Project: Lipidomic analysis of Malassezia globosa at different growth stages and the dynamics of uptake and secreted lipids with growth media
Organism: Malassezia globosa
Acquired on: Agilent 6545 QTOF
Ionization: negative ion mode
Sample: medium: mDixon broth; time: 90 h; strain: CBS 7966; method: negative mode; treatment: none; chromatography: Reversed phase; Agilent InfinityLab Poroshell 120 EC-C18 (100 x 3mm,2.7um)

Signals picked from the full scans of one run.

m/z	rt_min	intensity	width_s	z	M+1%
172.830	0.09	2.9e3	3	-	-
158.012	0.25	2.5e3	5	-	-
955.971	0.67	4.8e3	5	-	-
157.872	0.68	2.7e3	4	-	-
325.185	0.69	3.1e3	5	-	-
155.874	0.69	3.0e3	5	-	-
152.072	0.69	6.6e3	4	1	9
129.976	0.72	2.4e3	4	-	-
146.965	0.73	4.0e3	3	-	-
133.009	0.75	3.6e3	4	-	-
132.013	0.75	2.4e3	3	-	-
223.798	0.75	2.6e3	5	-	-
131.014	0.78	2.6e3	7	-	-
321.006	0.84	6.3e3	3	1	14
169.834	0.89	2.3e3	10	-	-
407.282	0.91	3.3e3	2	1	30
448.308	0.99	2.0e3	2	1	35
405.266	1.01	3.2e3	3	1	32
982.990	1.01	3.3e3	74	-	-
448.308	1.05	9.8e3	2	1	27
204.017	1.07	2.1e3	3	-	-
253.145	1.10	5.1e3	3	1	22
209.155	1.10	5.0e3	3	1	16
407.282	1.25	1.8e4	3	1	29
293.177	1.25	4.7e3	3	-	-
453.287	1.25	4.4e3	3	1	36
107.026	1.26	2.3e3	2	-	-
167.836	1.36	2.4e3	4	-	-
432.313	1.37	5.7e3	3	1	28
248.972	1.42	3.8e3	47	-	-
459.204	1.42	2.6e3	3	1	41
391.287	1.42	3.9e3	3	-	-
249.150	1.47	3.1e3	2	1	22
265.149	1.54	2.5e3	3	-	-
277.145	1.55	6.0e3	3	1	19
167.836	1.69	2.3e3	14	-	-
437.292	1.86	1.6e4	3	1	29
391.287	1.86	7.6e3	3	1	23
132.013	1.92	2.2e3	2	-	-
1033.988	2.00	8.7e4	103	-	-
479.301	2.02	2.0e3	3	-	-
435.294	2.02	5.7e3	3	1	32
311.170	2.02	3.0e3	6	-	-
339.201	2.02	2.4e3	4	1	36
391.287	2.03	2.2e5	3	1	26
437.292	2.03	3.8e4	3	1	24
783.580	2.03	1.5e4	2	1	54
427.263	2.03	9.7e3	3	1	29
325.185	2.03	3.4e3	4	1	20
1033.988	2.89	9.9e4	94	-	-
130.017	3.29	3.1e3	5	-	-
421.297	3.43	2.5e3	2	-	-
968.005	3.43	4.3e3	56	-	-
312.256	3.73	4.1e3	4	1	29
133.009	3.80	2.2e3	5	-	-
170.833	3.95	3.6e3	203	-	-
473.285	4.05	9.5e3	4	1	36
271.229	4.11	2.3e3	4	-	-
130.997	4.31	2.0e3	4	-	-
168.836	4.34	3.1e3	29	-	-
133.009	4.39	2.1e3	6	-	-
105.017	4.39	2.0e3	2	-	-
518.372	4.45	2.2e3	5	1	48
174.828	4.51	2.1e3	4	-	-
130.996	4.67	2.1e3	1	-	-
172.831	4.72	3.2e3	5	-	-
249.021	5.37	2.2e3	7	-	-
982.990	5.54	4.0e3	118	-	-
1033.988	5.58	8.9e4	118	1	22
130.997	5.59	2.0e3	3	-	-
1033.988	6.08	9.9e4	87	-	-
1035.993	6.08	3.8e3	167	-	-
327.234	6.20	4.7e3	4	1	36
202.019	6.26	3.6e3	20	-	-
299.260	6.28	3.5e3	4	1	30
233.009	6.29	2.1e3	5	-	-
175.003	6.36	2.5e3	7	1	16
966.001	6.43	1.0e5	87	1	20
325.186	6.43	5.1e3	4	-	-
311.170	6.44	3.4e3	4	1	20
339.201	6.44	4.8e3	4	1	23
303.234	6.47	1.0e4	4	1	29
968.005	6.47	4.4e3	71	-	-
279.234	6.66	1.0e4	3	1	25
329.250	6.71	4.6e3	3	1	30
133.010	6.71	2.6e3	3	-	-
157.015	6.79	3.7e3	21	-	-
982.990	6.83	3.0e3	37	-	-
133.009	6.88	2.5e3	5	-	-
781.564	6.89	5.0e3	3	1	54
204.018	6.91	4.2e3	51	-	-
175.004	6.96	3.8e3	39	-	-
130.017	6.99	5.0e3	33	-	-
781.563	7.00	3.3e3	3	1	52
131.014	7.02	6.4e3	50	-	-
203.016	7.02	5.4e3	49	-	-
159.009	7.03	1.1e4	50	-	-
305.250	7.05	2.5e3	2	1	21
249.021	7.09	2.2e3	17	-	-
187.003	7.09	2.0e3	18	-	-
147.009	7.09	2.0e3	3	-	-
130.996	7.10	5.4e3	37	-	-
233.009	7.10	2.6e3	8	-	-
487.310	7.17	3.8e3	29	-	-
202.019	7.18	4.2e3	49	-	-
205.014	7.20	5.7e3	50	-	-
158.012	7.22	9.2e3	50	-	-
174.007	7.23	2.8e3	30	-	-
130.000	7.27	3.2e3	6	-	-
486.313	7.27	2.3e3	26	-	-
239.060	7.30	4.1e3	2	-	-
417.323	7.30	2.9e3	2	-	-
223.029	7.30	2.2e3	3	-	-
305.250	7.32	5.3e3	3	1	24
311.170	7.32	2.0e4	4	1	24
130.017	7.32	4.5e3	2	-	-
309.175	7.32	4.4e3	3	1	19
458.262	7.32	4.1e3	3	-	-
389.252	7.32	3.1e3	3	1	28
640.486	7.32	2.0e3	2	-	-
325.186	7.33	2.9e4	3	1	18
415.251	7.33	2.4e4	3	1	22
339.201	7.33	2.1e4	3	1	22
414.254	7.33	1.7e4	2	-	-
387.239	7.33	1.3e4	2	-	-
625.488	7.33	1.0e4	2	1	39
597.475	7.33	9.5e3	2	1	37
293.179	7.33	8.8e3	4	1	21
423.295	7.33	6.0e3	4	1	29
386.242	7.33	5.8e3	3	-	-
624.490	7.33	5.4e3	2	-	-
265.149	7.33	5.1e3	3	1	18
373.242	7.33	4.9e3	2	1	23
409.280	7.33	4.7e3	4	1	33
596.478	7.33	4.5e3	2	-	-
297.154	7.33	4.0e3	3	1	25
133.012	7.33	3.6e3	2	-	-
323.221	7.33	3.4e3	3	1	27
668.498	7.33	3.3e3	2	-	-
421.228	7.33	3.2e3	4	1	40
388.250	7.33	3.0e3	2	-	-
451.326	7.33	3.0e3	5	-	-
401.235	7.33	3.0e3	2	-	-
130.996	7.33	2.8e3	3	-	-
400.238	7.33	2.4e3	2	-	-
457.263	7.33	2.3e3	2	-	-
431.246	7.33	2.3e3	3	-	-
256.268	7.33	2.2e3	4	-	-
255.234	7.33	2.7e5	4	1	20
437.311	7.33	7.0e3	4	1	29
511.475	7.33	6.1e3	3	1	32
337.207	7.33	5.9e3	3	1	27
386.241	7.33	5.6e3	4	-	-
583.478	7.33	4.9e3	3	1	39
413.258	7.33	4.0e3	2	-	-
459.258	7.33	3.9e3	3	1	25
669.495	7.33	3.5e3	3	1	35
641.483	7.33	3.4e3	2	1	31
745.612	7.33	3.1e3	5	-	-
443.246	7.33	3.0e3	3	1	46
381.234	7.33	2.9e3	3	-	-
395.264	7.33	2.8e3	3	1	30
139.007	7.33	2.8e3	3	-	-
301.239	7.33	2.7e3	4	-	-
793.714	7.33	2.5e3	3	1	52
667.535	7.33	2.2e3	3	1	43
313.079	7.37	2.3e3	3	-	-
203.016	7.42	3.7e3	8	-	-
158.012	7.43	8.5e3	8	-	-
486.314	7.43	2.7e3	8	-	-
130.017	7.43	4.9e3	8	-	-
487.311	7.43	4.8e3	8	1	37
131.014	7.44	5.8e3	8	-	-
233.009	7.44	2.6e3	5	-	-
174.007	7.44	2.1e3	7	-	-
515.323	7.45	2.2e3	8	-	-
132.867	7.45	2.9e3	9	-	-
130.000	7.45	2.7e3	7	-	-
134.865	7.46	2.8e3	9	-	-
130.996	7.47	5.4e3	7	-	-
204.018	7.47	4.0e3	8	-	-
982.989	7.47	2.3e3	7	1	30
205.014	7.48	5.1e3	8	1	16
202.019	7.48	3.9e3	8	-	-
175.004	7.48	3.1e3	7	-	-
157.015	7.48	2.7e3	8	-	-
170.833	7.49	2.2e3	3	-	-
159.009	7.50	1.3e4	8	-	-
689.538	7.50	4.2e3	3	1	48
417.323	7.53	3.5e3	4	-	-
223.028	7.53	2.8e3	4	-	-
281.250	7.54	2.2e5	3	1	22
313.079	7.54	4.9e3	3	1	30
339.201	7.54	4.7e3	3	1	25
283.260	7.54	4.3e3	3	-	-
563.507	7.54	4.0e3	3	1	53
441.267	7.54	3.9e3	5	1	35
440.270	7.54	2.7e3	4	-	-
437.310	7.54	2.5e3	3	1	43
423.295	7.54	2.2e3	3	-	-
325.185	7.54	6.7e3	3	1	24
311.170	7.54	4.5e3	3	1	23
451.327	7.54	3.9e3	3	1	40
293.178	7.54	3.4e3	3	1	30
745.612	7.54	2.7e3	3	1	60
165.041	7.55	3.0e3	4	-	-
239.060	7.56	3.1e3	4	-	-
159.009	7.63	1.2e4	66	-	-
130.017	7.69	5.2e3	64	-	-
281.250	7.71	4.7e3	5	1	21
689.538	7.77	3.9e3	3	1	60
746.616	7.80	3.6e3	20	-	-
130.000	7.81	3.6e3	20	-	-
205.014	7.82	5.8e3	66	-	-
187.004	7.88	2.3e3	9	-	-
129.021	7.88	2.1e3	5	-	-
157.015	7.89	3.3e3	56	-	-
175.003	7.91	3.6e3	57	-	-
132.868	7.91	3.5e3	21	-	-
745.612	7.92	5.8e3	26	-	-
147.009	7.96	2.1e3	3	-	-
170.833	7.96	2.4e3	5	-	-
765.569	8.03	4.5e3	3	1	61
130.996	8.06	5.8e3	65	-	-
174.007	8.14	3.0e3	15	-	-
132.013	8.23	2.1e3	15	-	-
982.990	8.23	3.7e3	47	-	-
233.009	8.23	2.3e3	47	-	-
702.533	8.29	2.6e3	4	1	41
134.865	8.31	3.2e3	36	-	-
201.022	8.35	2.1e3	21	-	-
158.012	8.37	9.5e3	65	-	-
202.019	8.43	4.9e3	64	-	-
131.014	8.44	7.1e3	65	-	-
728.549	8.46	2.1e3	4	1	66
203.016	8.51	4.7e3	64	-	-
248.025	8.54	2.4e3	11	-	-
204.018	8.61	4.2e3	65	-	-
486.313	8.63	3.6e3	14	-	-
443.283	8.66	4.0e3	5	-	-
165.041	8.67	9.6e3	3	-	-
968.006	8.67	3.9e3	15	-	-
325.185	8.67	3.5e3	5	1	24
459.329	8.67	3.4e3	4	-	-
442.286	8.67	2.8e3	5	-	-
486.293	8.67	2.2e3	7	-	-
966.001	8.68	1.1e5	98	-	-
1033.988	8.68	1.0e5	98	1	21
239.060	8.68	3.0e3	4	-	-
223.029	8.68	2.8e3	4	-	-
283.266	8.68	9.4e4	4	1	18
479.359	8.68	4.9e3	3	1	44
313.079	8.68	3.9e3	3	1	27
311.170	8.68	3.6e3	4	1	29
339.201	8.68	3.3e3	4	1	22
293.178	8.68	2.7e3	5	-	-
166.042	8.68	2.1e3	3	-	-
745.612	8.69	4.2e3	4	1	56
417.324	8.69	3.2e3	5	1	39
465.342	8.69	2.4e3	3	1	43
661.442	8.69	2.1e4	3	1	49
202.019	8.75	4.4e3	7	-	-
201.023	8.78	2.3e3	3	-	-
982.990	8.79	2.5e3	6	1	21
170.833	8.79	2.2e3	5	-	-
232.013	8.80	2.1e3	5	-	-
175.003	8.82	2.7e3	7	-	-
645.512	8.83	3.0e3	4	1	51
134.865	8.83	2.6e3	8	-	-
309.281	8.84	2.8e3	4	1	17
479.358	8.86	3.6e3	5	1	41
165.041	8.86	3.3e3	4	-	-
417.323	8.86	2.4e3	6	1	44
239.060	8.86	2.4e3	4	-	-
311.170	8.88	2.4e3	6	-	-
223.029	8.89	2.2e3	4	-	-
132.868	8.94	2.5e3	7	-	-
671.528	9.00	6.8e3	4	1	48
525.454	9.07	2.4e3	4	1	47
170.833	9.28	2.2e3	3	-	-
669.512	9.36	9.1e3	4	1	49
201.023	9.43	2.2e3	10	-	-
249.021	9.49	2.4e3	6	-	-
686.539	9.60	2.2e3	4	1	53
982.990	9.90	3.3e3	85	-	-
686.538	9.91	7.8e3	4	1	51
146.012	9.92	2.0e3	5	-	-
1033.988	9.93	8.8e4	74	-	-
712.554	10.07	6.1e3	4	1	48
645.512	10.14	1.4e4	4	1	44
129.021	10.28	2.2e3	6	-	-
671.528	10.34	3.7e4	4	1	43
858.191	10.54	2.1e3	6	1	60
857.190	10.56	2.7e3	8	-	-
132.013	10.67	2.1e3	4	-	-
577.485	10.88	2.3e3	5	-	-
174.007	10.98	3.0e3	2	-	-
147.009	11.13	2.3e3	5	-	-
601.486	11.18	5.1e3	4	1	50
577.486	11.18	3.0e3	5	1	36
143.901	11.32	2.2e3	2	-	-
115.921	11.38	2.1e3	6	-	-
627.501	11.39	7.5e3	5	1	45
187.004	11.44	2.5e3	9	-	-
1033.988	11.49	9.3e4	95	1	21
699.523	11.56	4.1e3	4	1	48
674.547	11.60	6.3e3	4	1	26
673.544	11.61	1.2e4	5	-	-
1033.988	11.68	8.1e4	31	-	-
544.352	11.69	2.6e3	4	-	-
545.349	11.70	4.4e3	5	-	-
653.517	11.71	3.7e4	5	1	44
655.528	11.72	4.4e3	7	-	-
955.970	11.74	2.1e3	13	-	-
729.618	11.84	7.9e3	9	-	-
730.621	11.86	3.6e3	9	-	-
932.209	11.88	2.3e3	6	1	78
931.209	11.90	3.0e3	5	-	-
629.517	11.90	2.5e3	4	1	63
248.025	11.97	2.6e3	11	-	-
579.501	12.02	8.8e3	5	1	46
187.003	12.04	2.8e3	11	-	-
489.315	12.13	2.2e3	23	1	35
641.518	12.15	2.5e3	4	1	53
553.486	12.20	2.2e3	4	1	47
233.009	12.23	3.2e3	24	-	-
123.902	12.25	2.1e3	4	-	-
579.502	12.34	9.7e3	5	1	48
204.018	12.41	4.6e3	87	-	-
202.019	12.56	4.9e3	84	-	-
675.523	12.61	1.1e4	5	1	45
673.524	12.73	2.8e3	5	1	46
702.542	12.74	1.1e4	4	1	30
692.512	12.74	3.3e3	3	1	41
629.518	12.75	1.1e5	5	1	43
1286.054	12.75	2.1e3	4	1	96
1260.041	12.76	5.3e3	4	1	81
665.494	12.76	2.3e3	4	1	52
743.515	12.76	2.1e3	3	-	-
701.539	12.76	2.1e4	5	-	-
697.505	12.76	3.0e3	5	1	51
186.007	12.82	2.3e3	6	-	-
516.324	12.88	3.4e3	11	-	-
741.587	12.90	2.2e3	5	1	74
325.185	12.91	3.5e3	5	1	25
139.007	12.91	2.3e3	5	-	-
293.179	12.91	2.7e3	5	-	-
655.534	12.92	2.4e5	4	1	48
1312.072	12.92	2.1e4	3	1	90
718.529	12.92	1.2e4	3	1	40
691.509	12.92	6.9e3	3	1	46
699.540	12.92	5.5e3	5	1	49
769.531	12.92	4.3e3	4	1	63
723.520	12.92	4.2e3	6	1	60
815.533	12.92	3.8e3	4	1	44
741.532	12.92	3.1e3	4	1	50
795.547	12.92	2.9e3	3	1	56
981.724	12.92	2.4e3	3	1	66
967.710	12.92	2.2e3	3	1	59
339.201	12.93	2.3e3	7	-	-
143.901	12.93	2.5e3	7	-	-
417.323	12.93	2.2e3	4	-	-
461.311	12.94	2.3e3	18	-	-
629.517	13.04	4.5e3	5	1	49
1175.779	13.07	9.8e3	5	1	73
1005.228	13.26	2.5e3	5	1	83
643.533	13.28	2.3e3	5	-	-
643.533	13.57	2.6e3	5	1	40
629.517	13.85	2.1e3	4	1	48
1028.873	13.87	5.2e3	5	1	38
1027.869	13.89	7.2e3	5	-	-
559.475	14.14	4.2e3	6	-	-
607.460	14.18	2.9e3	7	-	-
704.557	14.19	2.1e3	6	1	34
703.554	14.21	4.7e3	5	-	-
232.013	14.21	2.1e3	10	-	-
133.009	14.22	2.3e3	7	-	-
782.618	14.25	3.7e3	5	-	-
783.622	14.27	2.2e3	5	1	33
129.021	14.33	2.1e3	12	-	-
657.549	14.37	3.7e4	5	1	44
1033.988	14.42	9.6e4	94	-	-
968.005	14.42	4.0e3	95	-	-
559.476	14.44	2.3e3	5	-	-
1079.247	14.55	2.7e3	5	1	90
779.680	14.69	2.8e3	6	1	64
982.990	14.88	2.7e3	39	-	-
146.012	14.99	2.1e3	13	-	-
174.007	15.01	3.5e3	46	-	-
186.007	15.03	2.9e3	19	-	-
105.018	15.08	2.2e3	2	-	-
157.015	15.11	3.9e3	37	-	-
417.324	15.13	2.2e3	9	-	-
233.009	15.14	2.8e3	9	-	-
129.021	15.15	2.3e3	7	-	-
158.012	15.15	1.1e4	529	-	-
103.002	15.15	2.4e3	18	-	-
187.004	15.16	2.7e3	9	-	-
232.013	15.16	2.6e3	7	-	-
339.201	15.16	2.5e3	6	-	-
